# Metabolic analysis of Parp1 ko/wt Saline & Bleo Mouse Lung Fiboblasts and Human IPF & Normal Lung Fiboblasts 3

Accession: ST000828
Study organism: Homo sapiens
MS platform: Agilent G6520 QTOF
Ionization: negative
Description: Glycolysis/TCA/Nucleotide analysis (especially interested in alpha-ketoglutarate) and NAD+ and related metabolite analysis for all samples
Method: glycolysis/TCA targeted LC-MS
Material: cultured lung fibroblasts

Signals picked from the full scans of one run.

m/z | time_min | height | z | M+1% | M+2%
940.001 | 18.05 | 7.8e2 | - | - | -
935.964 | 18.05 | 7.2e2 | - | - | -
129.091 | 18.05 | 6.7e2 | - | - | -
211.931 | 18.05 | 6.5e2 | - | - | -
142.019 | 18.05 | 6.1e2 | - | - | -
332.914 | 18.06 | 8.1e2 | - | - | -
581.956 | 18.06 | 6.4e2 | - | - | -
345.087 | 18.06 | 5.4e2 | - | - | -
197.805 | 18.08 | 9.6e2 | - | - | -
472.244 | 18.08 | 5.0e2 | - | - | -
1005.970 | 18.10 | 1.0e3 | - | - | -
255.821 | 18.10 | 7.4e2 | - | - | -
1007.996 | 18.10 | 6.8e2 | - | - | -
1032.014 | 18.10 | 4.9e2 | - | - | -
314.907 | 18.11 | 7.0e2 | - | - | -
313.905 | 18.11 | 5.6e2 | - | - | -
227.200 | 18.13 | 1.0e3 | - | - | -
177.037 | 18.13 | 6.0e2 | - | - | -
882.020 | 18.15 | 7.4e2 | - | - | -
978.975 | 18.15 | 6.6e2 | - | - | -
709.939 | 18.15 | 6.1e2 | - | - | -
728.993 | 18.15 | 5.8e2 | - | - | -
909.055 | 18.15 | 5.7e2 | - | - | -
219.845 | 18.15 | 5.7e2 | - | - | -
350.859 | 18.16 | 5.7e2 | - | - | -
331.916 | 18.16 | 5.2e2 | - | - | -
211.928 | 18.16 | 5.0e2 | - | - | -
274.881 | 18.16 | 4.8e2 | - | - | -
257.821 | 18.20 | 9.4e2 | - | - | -
137.890 | 18.20 | 8.1e2 | - | - | -
274.049 | 18.20 | 6.1e2 | - | - | -
273.881 | 18.20 | 6.1e2 | - | - | -
132.899 | 18.21 | 8.9e2 | - | - | -
299.004 | 18.21 | 8.6e2 | - | - | -
248.047 | 18.23 | 6.7e2 | - | - | -
601.323 | 18.26 | 6.5e2 | - | - | -
211.933 | 18.26 | 5.8e2 | - | - | -
270.938 | 18.26 | 5.5e2 | - | - | -
611.142 | 18.26 | 5.3e2 | - | - | -
263.053 | 18.28 | 6.6e2 | - | - | -
311.906 | 18.28 | 6.4e2 | - | - | -
195.809 | 18.28 | 6.4e2 | - | - | -
274.052 | 18.28 | 6.2e2 | - | - | -
488.279 | 18.30 | 5.3e2 | - | - | -
330.922 | 18.31 | 9.6e2 | - | - | -
257.817 | 18.31 | 8.9e2 | - | - | -
192.068 | 18.31 | 5.9e2 | - | - | -
219.848 | 18.31 | 5.9e2 | - | - | -
299.007 | 18.31 | 4.9e2 | - | - | -
176.983 | 18.33 | 5.9e2 | - | - | -
235.180 | 18.35 | 7.5e2 | - | - | -
263.049 | 18.35 | 6.4e2 | - | - | -
983.326 | 18.36 | 4.8e2 | - | - | -
1063.018 | 18.38 | 7.2e2 | - | - | -
515.281 | 18.38 | 6.0e2 | - | - | -
271.086 | 18.40 | 4.9e2 | - | - | -
171.136 | 18.43 | 1.0e3 | - | - | -
433.296 | 18.43 | 6.7e2 | - | - | -
513.299 | 18.43 | 6.4e2 | - | - | -
171.101 | 18.45 | 1.1e3 | - | - | -
241.218 | 18.45 | 9.9e2 | - | - | -
199.168 | 18.46 | 5.5e2 | - | - | -
1007.987 | 18.48 | 6.4e2 | - | - | -
940.004 | 18.50 | 5.9e2 | - | - | -
488.283 | 18.50 | 5.2e2 | - | - | -
129.089 | 18.50 | 5.1e2 | - | - | -
1010.020 | 18.50 | 5.0e2 | - | - | -
292.889 | 18.51 | 9.2e2 | - | - | -
156.944 | 18.51 | 6.3e2 | - | - | -
250.980 | 18.51 | 5.7e2 | - | - | -
259.022 | 18.51 | 5.6e2 | - | - | -
233.921 | 18.53 | 9.0e2 | - | - | -
978.976 | 18.53 | 6.5e2 | - | - | -
259.918 | 18.53 | 5.8e2 | - | - | -
160.841 | 18.53 | 4.9e2 | - | - | -
255.818 | 18.56 | 8.6e2 | - | - | -
364.886 | 18.56 | 8.5e2 | - | - | -
162.837 | 18.56 | 5.2e2 | - | - | -
311.914 | 18.56 | 5.2e2 | - | - | -
212.929 | 18.56 | 5.1e2 | - | - | -
227.198 | 18.58 | 8.7e2 | - | - | -
192.955 | 18.59 | 6.6e2 | - | - | -
209.065 | 18.59 | 6.1e2 | - | - | -
274.050 | 18.61 | 6.7e2 | - | - | -
513.294 | 18.61 | 5.5e2 | - | - | -
311.907 | 18.61 | 5.1e2 | - | - | -
276.932 | 18.63 | 6.0e2 | - | - | -
1080.016 | 18.63 | 4.8e2 | - | - | -
211.930 | 18.64 | 5.3e2 | - | - | -
292.893 | 18.66 | 8.0e2 | - | - | -
177.040 | 18.66 | 6.5e2 | - | - | -
325.012 | 18.68 | 7.0e2 | - | - | -
253.216 | 18.68 | 4.8e2 | - | - | -
223.022 | 18.69 | 8.4e2 | - | - | -
195.032 | 18.69 | 7.2e2 | - | - | -
281.245 | 18.69 | 6.1e2 | - | - | -
255.822 | 18.71 | 8.6e2 | - | - | -
444.239 | 18.71 | 6.4e2 | - | - | -
121.033 | 18.73 | 8.4e2 | - | - | -
503.274 | 18.73 | 8.3e2 | - | - | -
257.819 | 18.73 | 7.8e2 | - | - | -
195.810 | 18.73 | 7.2e2 | - | - | -
152.938 | 18.73 | 5.2e2 | - | - | -
1008.001 | 18.74 | 6.9e2 | - | - | -
306.072 | 18.74 | 6.1e2 | - | - | -
329.922 | 18.74 | 5.2e2 | - | - | -
347.038 | 18.78 | 8.6e2 | - | - | -
130.087 | 18.78 | 5.3e2 | - | - | -
709.939 | 18.78 | 5.0e2 | - | - | -
193.052 | 18.79 | 9.7e2 | - | - | -
488.277 | 18.79 | 5.1e2 | - | - | -
909.058 | 18.81 | 5.8e2 | - | - | -
234.923 | 18.83 | 1.0e3 | - | - | -
257.921 | 18.83 | 7.5e2 | - | - | -
155.946 | 18.83 | 7.0e2 | - | - | -
292.891 | 18.84 | 8.6e2 | - | - | -
299.080 | 18.84 | 7.8e2 | - | - | -
263.053 | 18.84 | 7.5e2 | - | - | -
982.304 | 18.84 | 7.3e2 | - | - | -
305.020 | 18.84 | 7.1e2 | - | - | -
306.075 | 18.84 | 6.3e2 | - | - | -
940.001 | 18.84 | 6.1e2 | - | - | -
121.030 | 18.88 | 8.7e2 | - | - | -
314.905 | 18.88 | 8.5e2 | - | - | -
325.016 | 18.88 | 8.4e2 | - | - | -
310.901 | 18.88 | 8.2e2 | - | - | -
270.936 | 18.89 | 8.1e2 | - | - | -
274.051 | 18.89 | 7.2e2 | - | - | -
212.927 | 18.89 | 5.1e2 | - | - | -
260.918 | 18.89 | 5.1e2 | - | - | -
156.944 | 18.91 | 6.5e2 | - | - | -
470.253 | 18.93 | 7.2e2 | - | - | -
248.046 | 18.93 | 6.9e2 | - | - | -
284.265 | 18.94 | 9.6e2 | - | - | -
257.923 | 18.94 | 8.3e2 | - | - | -
115.075 | 18.94 | 8.2e2 | - | - | -
192.956 | 18.94 | 6.6e2 | - | - | -
259.920 | 18.94 | 6.1e2 | - | - | -
364.886 | 18.96 | 7.3e2 | - | - | -
272.885 | 18.96 | 7.3e2 | - | - | -
276.935 | 18.96 | 6.3e2 | - | - | -
635.352 | 18.96 | 5.9e2 | - | - | -
209.065 | 18.96 | 5.8e2 | - | - | -
311.910 | 18.98 | 6.9e2 | - | - | -
517.038 | 18.98 | 6.1e2 | - | - | -
364.891 | 18.99 | 7.7e2 | - | - | -
208.071 | 19.01 | 8.0e2 | - | - | -
248.044 | 19.01 | 7.3e2 | - | - | -
116.927 | 19.01 | 6.6e2 | - | - | -
199.805 | 19.03 | 5.2e2 | - | - | -
253.214 | 19.04 | 7.0e2 | - | - | -
195.907 | 19.04 | 6.4e2 | - | - | -
219.845 | 19.04 | 5.5e2 | - | - | -
233.926 | 19.08 | 7.0e2 | - | - | -
444.234 | 19.08 | 6.2e2 | - | - | -
281.248 | 19.08 | 5.5e2 | - | - | -
85.028 | 19.13 | 7.2e2 | - | - | -
444.244 | 19.13 | 5.7e2 | - | - | -
147.029 | 19.14 | 1.0e3 | - | - | -
330.913 | 19.14 | 9.9e2 | - | - | -
515.283 | 19.18 | 5.2e2 | - | - | -
709.939 | 19.18 | 5.2e2 | - | - | -
379.986 | 19.19 | 7.7e2 | - | - | -
197.807 | 19.21 | 7.1e2 | - | - | -
380.993 | 19.22 | 8.9e2 | - | - | -
430.115 | 19.22 | 5.9e2 | - | - | -
199.169 | 19.24 | 7.6e2 | - | - | -
508.949 | 19.24 | 5.3e2 | - | - | -
728.996 | 19.24 | 4.9e2 | - | - | -
116.972 | 19.26 | 7.2e2 | - | - | -
161.019 | 19.27 | 5.9e2 | - | - | -
90.019 | 19.29 | 1.0e3 | - | - | -
303.014 | 19.29 | 9.1e2 | - | - | -
71.032 | 19.29 | 6.4e2 | - | - | -
302.012 | 19.31 | 8.9e2 | - | - | -
226.942 | 19.31 | 5.6e2 | - | - | -
187.095 | 19.31 | 5.1e2 | - | - | -
284.266 | 19.34 | 9.5e2 | - | - | -
160.840 | 19.34 | 4.9e2 | - | - | -
433.292 | 19.36 | 5.6e2 | - | - | -
425.093 | 19.36 | 5.5e2 | - | - | -
235.180 | 19.39 | 7.1e2 | - | - | -
295.991 | 19.39 | 5.9e2 | - | - | -
305.019 | 19.39 | 5.9e2 | - | - | -
129.089 | 19.41 | 5.5e2 | - | - | -
661.373 | 19.41 | 5.0e2 | - | - | -
195.905 | 19.41 | 5.0e2 | - | - | -
940.000 | 19.42 | 7.2e2 | - | - | -
882.017 | 19.44 | 7.3e2 | - | - | -
1007.994 | 19.44 | 6.5e2 | - | - | -
909.052 | 19.44 | 5.9e2 | - | - | -
978.972 | 19.44 | 5.8e2 | - | - | -
1177.238 | 19.44 | 5.5e2 | - | - | -
757.975 | 19.44 | 5.2e2 | - | - | -
728.994 | 19.44 | 4.9e2 | - | - | -
207.013 | 19.46 | 7.5e2 | - | - | -
411.077 | 19.46 | 7.3e2 | - | - | -
234.920 | 19.47 | 9.0e2 | - | - | -
299.005 | 19.47 | 7.7e2 | - | - | -
416.104 | 19.47 | 7.4e2 | - | - | -
259.920 | 19.47 | 5.3e2 | - | - | -
197.806 | 19.49 | 9.3e2 | - | - | -
310.903 | 19.49 | 7.3e2 | - | - | -
248.042 | 19.51 | 8.0e2 | - | - | -
263.048 | 19.51 | 7.4e2 | - | - | -
488.282 | 19.51 | 6.5e2 | - | - | -
116.927 | 19.51 | 6.0e2 | - | - | -
196.904 | 19.54 | 7.1e2 | - | - | -
364.889 | 19.54 | 6.9e2 | - | - | -
287.911 | 19.54 | 6.1e2 | - | - | -
187.096 | 19.54 | 5.9e2 | - | - | -
276.934 | 19.54 | 5.3e2 | - | - | -
133.011 | 19.56 | 7.4e2 | - | - | -
343.073 | 19.56 | 6.5e2 | - | - | -
195.032 | 19.56 | 5.5e2 | - | - | -
162.837 | 19.57 | 4.9e2 | - | - | -
272.885 | 19.59 | 7.6e2 | - | - | -
470.253 | 19.59 | 6.2e2 | - | - | -
223.021 | 19.59 | 5.5e2 | - | - | -
693.968 | 19.59 | 5.5e2 | - | - | -
269.248 | 19.59 | 5.4e2 | - | - | -
129.091 | 19.61 | 6.7e2 | - | - | -
488.275 | 19.61 | 5.4e2 | - | - | -
214.914 | 19.62 | 5.4e2 | - | - | -
1063.019 | 19.64 | 7.8e2 | - | - | -
211.929 | 19.64 | 5.0e2 | - | - | -
272.880 | 19.66 | 7.4e2 | - | - | -
255.820 | 19.66 | 7.0e2 | - | - | -
212.930 | 19.66 | 5.9e2 | - | - | -
219.844 | 19.66 | 5.8e2 | - | - | -
250.982 | 19.66 | 5.3e2 | - | - | -
489.278 | 19.71 | 8.8e2 | - | - | -
503.273 | 19.72 | 7.1e2 | - | - | -
314.905 | 19.72 | 6.4e2 | - | - | -
311.909 | 19.72 | 6.2e2 | - | - | -
276.930 | 19.72 | 5.8e2 | - | - | -
167.977 | 19.74 | 8.0e2 | - | - | -
219.845 | 19.74 | 5.8e2 | - | - | -
245.952 | 19.74 | 5.0e2 | - | - | -
226.941 | 19.76 | 8.4e2 | - | - | -
195.033 | 19.76 | 5.9e2 | - | - | -
331.915 | 19.76 | 5.9e2 | - | - | -
156.940 | 19.77 | 1.0e3 | - | - | -
1007.989 | 19.77 | 6.5e2 | - | - | -
208.070 | 19.79 | 8.1e2 | - | - | -
272.885 | 19.79 | 7.6e2 | - | - | -
78.959 | 19.80 | 8.1e2 | - | - | -
196.902 | 19.80 | 6.5e2 | - | - | -
234.922 | 19.82 | 1.0e3 | - | - | -
193.050 | 19.82 | 7.5e2 | - | - | -
156.943 | 19.82 | 6.6e2 | - | - | -
192.959 | 19.82 | 6.3e2 | - | - | -
173.078 | 19.82 | 6.2e2 | - | - | -
209.064 | 19.82 | 5.5e2 | - | - | -
1005.962 | 19.84 | 9.6e2 | - | - | -
305.020 | 19.84 | 8.2e2 | - | - | -
263.054 | 19.84 | 7.9e2 | - | - | -
223.018 | 19.84 | 7.1e2 | - | - | -
299.005 | 19.84 | 6.5e2 | - | - | -
709.940 | 19.84 | 5.2e2 | - | - | -
259.920 | 19.85 | 6.7e2 | - | - | -
635.354 | 19.85 | 6.5e2 | - | - | -
329.918 | 19.85 | 5.1e2 | - | - | -
171.136 | 19.87 | 9.7e2 | - | - | -
199.167 | 19.89 | 9.0e2 | - | - | -
255.823 | 19.89 | 7.8e2 | - | - | -
501.256 | 19.89 | 5.2e2 | - | - | -
336.894 | 19.90 | 1.1e3 | - | - | -
192.954 | 19.90 | 5.3e2 | - | - | -
982.323 | 19.92 | 8.5e2 | - | - | -
241.214 | 19.92 | 8.5e2 | - | - | -
306.074 | 19.92 | 7.5e2 | - | - | -
129.020 | 19.92 | 5.5e2 | - | - | -
513.299 | 19.92 | 4.8e2 | - | - | -
372.964 | 19.94 | 7.0e2 | - | - | -
274.050 | 19.95 | 6.3e2 | - | - | -
1010.025 | 19.95 | 5.0e2 | - | - | -
661.370 | 19.97 | 5.4e2 | - | - | -
281.248 | 19.97 | 5.3e2 | - | - | -
248.041 | 19.99 | 6.9e2 | - | - | -
581.956 | 19.99 | 6.6e2 | - | - | -
156.947 | 19.99 | 6.3e2 | - | - | -
417.091 | 20.00 | 7.3e2 | - | - | -
235.181 | 20.00 | 5.9e2 | - | - | -
433.296 | 20.00 | 5.8e2 | - | - | -
192.020 | 20.02 | 5.7e2 | - | - | -
515.276 | 20.02 | 5.6e2 | - | - | -
197.808 | 20.02 | 5.4e2 | - | - | -
411.074 | 20.02 | 5.1e2 | - | - | -
155.944 | 20.04 | 6.5e2 | - | - | -
227.198 | 20.04 | 6.0e2 | - | - | -
219.843 | 20.05 | 8.3e2 | - | - | -
378.985 | 20.05 | 7.4e2 | - | - | -
882.021 | 20.05 | 7.1e2 | - | - | -
263.050 | 20.05 | 6.5e2 | - | - | -
1063.013 | 20.07 | 6.8e2 | - | - | -
470.252 | 20.07 | 6.4e2 | - | - | -
177.040 | 20.07 | 4.9e2 | - | - | -
250.982 | 20.09 | 6.7e2 | - | - | -
515.289 | 20.09 | 5.2e2 | - | - | -
192.960 | 20.09 | 5.1e2 | - | - | -
195.903 | 20.10 | 7.3e2 | - | - | -
325.015 | 20.10 | 7.1e2 | - | - | -
305.017 | 20.10 | 5.6e2 | - | - | -
314.902 | 20.12 | 8.8e2 | - | - | -
343.069 | 20.14 | 6.4e2 | - | - | -
115.073 | 20.14 | 6.1e2 | - | - | -
983.996 | 20.15 | 1.1e3 | - | - | -
241.217 | 20.15 | 7.8e2 | - | - | -
372.967 | 20.17 | 7.7e2 | - | - | -
211.932 | 20.17 | 5.5e2 | - | - | -
195.809 | 20.17 | 5.4e2 | - | - | -
116.927 | 20.17 | 4.8e2 | - | - | -
314.908 | 20.19 | 7.4e2 | - | - | -
433.294 | 20.19 | 5.9e2 | - | - | -
257.817 | 20.20 | 1.1e3 | - | - | -
156.944 | 20.20 | 7.4e2 | - | - | -
143.108 | 20.20 | 6.3e2 | - | - | -
197.806 | 20.22 | 6.6e2 | - | - | -
250.980 | 20.22 | 6.5e2 | - | - | -
214.913 | 20.22 | 6.5e2 | - | - | -
276.932 | 20.22 | 5.8e2 | - | - | -
287.907 | 20.24 | 7.4e2 | - | - | -
260.918 | 20.24 | 5.3e2 | - | - | -
208.072 | 20.25 | 7.9e2 | - | - | -
287.914 | 20.25 | 6.3e2 | - | - | -
417.091 | 20.25 | 5.8e2 | - | - | -
281.245 | 20.25 | 5.4e2 | - | - | -
284.266 | 20.27 | 9.2e2 | - | - | -
248.042 | 20.29 | 8.9e2 | - | - | -
515.281 | 20.29 | 6.2e2 | - | - | -
192.022 | 20.29 | 6.2e2 | - | - | -
501.259 | 20.29 | 5.9e2 | - | - | -
121.031 | 20.30 | 6.9e2 | - | - | -
1007.996 | 20.30 | 6.7e2 | - | - | -
581.954 | 20.30 | 6.5e2 | - | - | -
196.904 | 20.30 | 6.2e2 | - | - | -
314.905 | 20.32 | 7.5e2 | - | - | -
444.238 | 20.32 | 6.4e2 | - | - | -
227.201 | 20.34 | 7.3e2 | - | - | -
270.938 | 20.34 | 6.8e2 | - | - | -
197.808 | 20.34 | 6.5e2 | - | - | -
130.087 | 20.34 | 4.9e2 | - | - | -
332.916 | 20.35 | 9.5e2 | - | - | -
489.279 | 20.37 | 7.8e2 | - | - | -
263.051 | 20.37 | 6.7e2 | - | - | -
306.075 | 20.37 | 5.6e2 | - | - | -
272.881 | 20.38 | 8.7e2 | - | - | -
299.009 | 20.38 | 5.6e2 | - | - | -
211.929 | 20.40 | 5.7e2 | - | - | -
259.918 | 20.40 | 5.6e2 | - | - | -
281.250 | 20.40 | 5.3e2 | - | - | -
856.978 | 20.42 | 9.0e2 | - | - | -
305.018 | 20.42 | 7.7e2 | - | - | -
372.973 | 20.42 | 6.8e2 | - | - | -
160.842 | 20.43 | 5.7e2 | - | - | -
311.905 | 20.43 | 5.4e2 | - | - | -
331.915 | 20.43 | 5.0e2 | - | - | -
235.180 | 20.45 | 5.4e2 | - | - | -
313.905 | 20.45 | 5.4e2 | - | - | -
663.347 | 20.45 | 5.1e2 | - | - | -
325.015 | 20.48 | 9.2e2 | - | - | -
257.818 | 20.48 | 8.4e2 | - | - | -
503.272 | 20.48 | 6.9e2 | - | - | -
235.177 | 20.48 | 6.8e2 | - | - | -
259.018 | 20.48 | 5.3e2 | - | - | -
193.053 | 20.50 | 1.1e3 | - | - | -
272.885 | 20.50 | 5.3e2 | - | - | -
364.886 | 20.52 | 9.4e2 | - | - | -
284.268 | 20.52 | 8.0e2 | - | - | -
263.052 | 20.53 | 7.3e2 | - | - | -
343.068 | 20.53 | 5.6e2 | - | - | -
285.095 | 20.55 | 7.5e2 | - | - | -
121.028 | 20.57 | 7.4e2 | - | - | -
192.957 | 20.57 | 7.2e2 | - | - | -
255.821 | 20.58 | 9.1e2 | - | - | -
1080.008 | 20.60 | 7.6e2 | - | - | -
287.910 | 20.60 | 7.1e2 | - | - | -
211.927 | 20.60 | 5.6e2 | - | - | -
241.215 | 20.62 | 8.0e2 | - | - | -
223.018 | 20.62 | 5.5e2 | - | - | -
501.266 | 20.62 | 4.9e2 | - | - | -
227.203 | 20.65 | 6.9e2 | - | - | -
314.903 | 20.65 | 5.9e2 | - | - | -
155.946 | 20.67 | 9.6e2 | - | - | -
211.930 | 20.67 | 6.9e2 | - | - | -
882.023 | 20.68 | 5.0e2 | - | - | -
396.860 | 20.72 | 6.9e2 | - | - | -
186.972 | 20.72 | 5.2e2 | - | - | -
311.910 | 20.72 | 5.1e2 | - | - | -
292.891 | 20.73 | 1.1e3 | - | - | -
208.070 | 20.73 | 9.6e2 | - | - | -
635.355 | 20.73 | 5.6e2 | - | - | -
489.280 | 20.77 | 7.8e2 | - | - | -
306.074 | 20.77 | 7.2e2 | - | - | -
196.906 | 20.77 | 6.5e2 | - | - | -
364.888 | 20.78 | 5.7e2 | - | - | -
171.100 | 20.80 | 1.0e3 | - | - | -
388.053 | 20.80 | 6.4e2 | - | - | -
433.293 | 20.80 | 5.3e2 | - | - | -
